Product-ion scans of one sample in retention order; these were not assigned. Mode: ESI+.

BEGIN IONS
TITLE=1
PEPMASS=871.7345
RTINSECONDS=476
184.0735 17
604.6023 3
633.6246 2
766.6482 6
784.6540 3
795.6748 6
813.6808 100
871.7370 53
END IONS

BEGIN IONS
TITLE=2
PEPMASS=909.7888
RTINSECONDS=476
264.2689 11
490.3630 2
491.3567 5
612.6071 11
630.6143 40
648.6235 7
689.6396 8
792.6661 100
810.6776 51
849.6402 2
909.7801 46
END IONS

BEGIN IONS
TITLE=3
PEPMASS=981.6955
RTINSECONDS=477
184.0734 14
787.6653 100
981.6900 20
END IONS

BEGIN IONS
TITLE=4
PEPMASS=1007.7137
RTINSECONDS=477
184.0741 13
813.6813 100
1007.7104 19
END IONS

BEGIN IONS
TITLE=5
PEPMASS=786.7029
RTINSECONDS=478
184.0732 3
264.2683 14
265.2718 14
266.2747 5
587.5933 4
588.5958 11
604.5975 6
605.6031 12
606.6063 36
624.6163 5
768.6567 100
END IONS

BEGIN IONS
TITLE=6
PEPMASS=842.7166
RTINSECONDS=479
59.0631 4
184.0731 1
264.2673 4
586.5899 3
604.5984 12
622.6099 2
766.6497 27
784.6605 8
824.6846 2
840.0100 1
842.7120 100
END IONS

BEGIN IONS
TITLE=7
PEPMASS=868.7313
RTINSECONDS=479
59.0634 5
264.2677 4
612.6050 4
630.6145 17
648.6252 3
792.6663 39
810.6759 11
865.9435 1
868.7261 100
END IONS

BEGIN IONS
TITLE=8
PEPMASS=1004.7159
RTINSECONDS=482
116.9676 2
195.0354 26
262.2528 1
264.2707 2
612.6043 4
617.6014 2
630.6147 15
648.6131 2
648.6409 1
792.6639 48
810.5905 3
810.6704 22
832.6613 6
1004.7017 100
END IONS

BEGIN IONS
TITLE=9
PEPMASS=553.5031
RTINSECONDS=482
57.0795 1
71.0878 2
109.1084 1
264.2721 3
265.2695 1
268.3024 8
269.3023 9
284.2875 3
285.2363 1
285.2978 2
286.3068 1
393.2464 1
523.3303 1
535.5093 4
535.5564 15
553.5057 100
END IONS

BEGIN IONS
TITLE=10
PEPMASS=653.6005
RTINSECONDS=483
59.0632 100
252.2712 2
264.2683 12
265.2708 11
283.2829 3
353.2637 6
354.2713 5
355.2820 6
356.2893 8
379.2827 8
380.2886 12
381.2990 12
382.3029 20
408.3193 3
410.3381 2
548.4707 13
576.5015 14
605.6045 8
617.6014 21
618.5338 2
635.6115 68
END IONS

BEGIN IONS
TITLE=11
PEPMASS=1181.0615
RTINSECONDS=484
313.2738 23
339.2888 20
551.4998 78
569.5098 6
577.5140 91
586.5399 25
595.5248 14
612.5528 100
1181.0453 25
END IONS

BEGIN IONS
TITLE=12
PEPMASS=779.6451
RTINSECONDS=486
59.0632 4
321.2099 4
322.2067 1
388.2913 1
390.3065 1
395.2343 1
474.3244 2
478.3636 2
480.3762 3
576.4915 1
590.5389 1
604.5160 2
633.5702 12
638.5618 3
659.4875 17
660.4913 2
689.6517 2
690.6409 3
719.5093 42
744.6071 4
744.6245 3
749.5876 5
750.0724 1
779.6422 100
END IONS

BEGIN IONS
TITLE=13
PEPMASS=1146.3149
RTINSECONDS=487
223.0596 1
266.9996 1
281.0474 3
295.1093 1
297.0805 1
341.0144 3
355.0688 14
371.1006 10
429.0867 10
445.1187 7
503.1081 4
519.1289 1
577.1176 1
651.1268 1
809.6539 1
816.6590 1
823.1447 1
824.1606 1
835.6518 2
835.6824 2
836.1323 1
836.1628 2
839.6693 1
1095.2570 1
1111.2701 5
1111.3022 3
1146.3064 100
END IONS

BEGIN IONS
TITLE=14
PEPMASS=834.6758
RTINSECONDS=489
184.0729 2
636.6221 1
637.6288 5
654.6382 2
655.6387 12
799.6761 1
817.6920 11
831.9899 1
834.6736 100
END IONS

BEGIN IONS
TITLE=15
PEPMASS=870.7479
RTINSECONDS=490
59.0626 3
184.0740 5
264.2762 1
631.6154 1
632.6285 4
650.6407 11
685.6117 14
793.6615 1
794.6690 2
794.6895 1
807.6974 1
810.6176 1
810.6539 3
812.5900 1
812.6899 7
834.6567 1
834.6870 1
870.7387 100
END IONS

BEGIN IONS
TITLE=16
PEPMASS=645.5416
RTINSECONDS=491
133.1030 1
171.1149 1
175.1487 1
185.1324 1
189.1295 1
189.1636 1
199.1476 1
203.1790 2
245.2260 1
259.2075 1
259.2409 1
265.2707 1
269.2254 5
287.2354 14
341.3040 16
361.2729 4
627.5315 5
643.4711 1
645.5394 100
END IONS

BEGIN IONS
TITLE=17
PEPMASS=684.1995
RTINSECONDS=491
147.0645 2
207.0325 2
221.0837 4
223.0711 1
266.9964 1
267.0087 1
281.0476 4
295.1078 1
299.0638 1
341.0179 19
355.0681 11
359.0260 2
400.9826 2
415.0329 1
429.0868 26
445.1179 1
475.0121 1
489.0519 2
651.1418 1
667.5245 1
682.0204 3
684.2001 100
END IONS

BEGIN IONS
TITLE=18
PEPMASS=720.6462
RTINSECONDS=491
59.0632 48
60.0633 6
83.0854 6
100.1133 100
184.0729 25
319.2019 8
320.1952 13
321.2130 6
322.2107 4
341.2981 5
375.2212 4
579.5306 85
603.5615 6
603.5790 9
603.6014 5
605.5452 68
605.5794 10
660.4885 12
660.5133 6
703.5146 6
END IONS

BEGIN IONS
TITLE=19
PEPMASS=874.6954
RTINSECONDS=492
184.0731 5
689.6398 100
816.6440 47
END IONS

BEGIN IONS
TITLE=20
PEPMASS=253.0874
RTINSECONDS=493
59.0641 38
88.9391 2
114.9541 2
116.9691 76
134.9799 6
152.9879 2
195.0370 100
253.0900 10
END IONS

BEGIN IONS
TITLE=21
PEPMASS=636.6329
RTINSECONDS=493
59.0650 5
252.2699 6
264.2680 41
282.2797 7
284.2934 3
337.2697 4
339.2909 9
554.4759 3
588.6093 2
600.5989 6
601.5174 8
618.6149 100
END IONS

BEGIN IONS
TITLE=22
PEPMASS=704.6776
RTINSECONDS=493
59.0637 100
59.0877 4
60.0657 6
184.0717 15
262.2557 5
264.2655 5
264.2728 4
265.2540 3
313.2755 5
340.2901 7
407.3122 32
419.2645 10
563.5395 3
599.5079 16
628.6075 25
646.6163 5
669.5959 9
687.5484 8
END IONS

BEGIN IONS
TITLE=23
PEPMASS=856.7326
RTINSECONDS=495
59.0637 3
195.0366 1
264.2679 3
265.2731 1
339.2851 1
395.3487 1
600.5994 2
602.6223 1
618.6148 7
636.6290 1
646.6438 1
656.6295 1
657.6330 1
658.6366 5
659.5933 2
674.6392 1
675.6472 2
676.6459 4
677.5954 1
694.6615 1
780.6636 18
798.6772 6
836.0501 1
838.6968 23
856.7274 100
END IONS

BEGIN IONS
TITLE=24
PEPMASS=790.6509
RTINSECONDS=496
125.0001 2
184.0739 100
185.0768 15
491.3714 48
493.3866 38
517.3852 4
575.5010 2
601.5161 33
605.5440 19
649.5993 4
773.6236 4
788.1418 3
END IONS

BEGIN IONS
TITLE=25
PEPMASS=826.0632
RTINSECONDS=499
184.0710 3
250.2522 2
262.2534 13
263.2557 8
264.2679 9
280.2648 2
618.6102 3
627.6243 14
629.6454 3
630.6075 12
632.6340 5
644.6284 7
645.6361 38
648.6268 3
663.6299 3
663.6561 4
766.5856 3
807.6827 100
810.6803 2
813.6889 3
END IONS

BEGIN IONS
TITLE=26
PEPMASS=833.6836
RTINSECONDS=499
59.0624 5
184.0732 100
264.2708 5
265.2756 6
266.2755 5
536.4108 10
561.4056 5
562.4210 7
573.4760 4
633.6144 7
634.6329 8
635.6320 10
636.6251 8
636.6527 7
648.6005 17
650.6361 7
651.6339 8
652.6362 9
653.6481 8
654.6320 32
671.6626 8
690.6481 39
775.6222 18
775.6589 6
798.6745 9
813.7070 5
815.6929 95
816.6891 23
END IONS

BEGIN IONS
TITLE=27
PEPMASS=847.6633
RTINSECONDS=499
264.2677 4
265.2704 4
620.6221 3
630.6140 5
631.6154 7
632.6233 21
648.6250 4
649.6272 8
650.6333 25
662.6133 21
668.6475 8
789.6154 6
789.6726 3
810.6793 3
811.6827 4
812.6837 100
830.6957 54
847.6621 42
END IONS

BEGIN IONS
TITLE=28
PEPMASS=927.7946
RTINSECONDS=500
264.2702 6
448.3444 4
449.3493 5
508.3654 9
509.3673 10
618.6223 3
630.6141 28
632.6331 3
648.6270 36
666.6428 4
810.6766 100
828.6910 25
867.6339 10
869.6729 33
927.7874 71
END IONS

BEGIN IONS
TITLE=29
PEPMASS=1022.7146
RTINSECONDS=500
116.9685 2
184.0753 1
195.0366 30
264.2711 1
630.6164 3
648.6248 5
810.6785 18
828.7021 8
1022.7148 100
END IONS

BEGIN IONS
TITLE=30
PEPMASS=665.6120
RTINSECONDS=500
271.2414 5
272.2443 4
289.2520 13
290.2566 12
341.3049 61
342.3078 57
346.2826 2
363.2886 39
364.2923 48
629.5489 2
630.5510 100
648.5623 66
END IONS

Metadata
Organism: Mus musculus
Study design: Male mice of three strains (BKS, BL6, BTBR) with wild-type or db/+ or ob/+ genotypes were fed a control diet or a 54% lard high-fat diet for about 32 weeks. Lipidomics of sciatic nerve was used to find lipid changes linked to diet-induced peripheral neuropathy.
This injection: time: 36 weeks of age; method: QTOF positive mode; strain: BTBR; genotype: ob/+ heterozygote; material: sciatic nerve; treatment: high-fat diet (54% kcal lard)
Dataset: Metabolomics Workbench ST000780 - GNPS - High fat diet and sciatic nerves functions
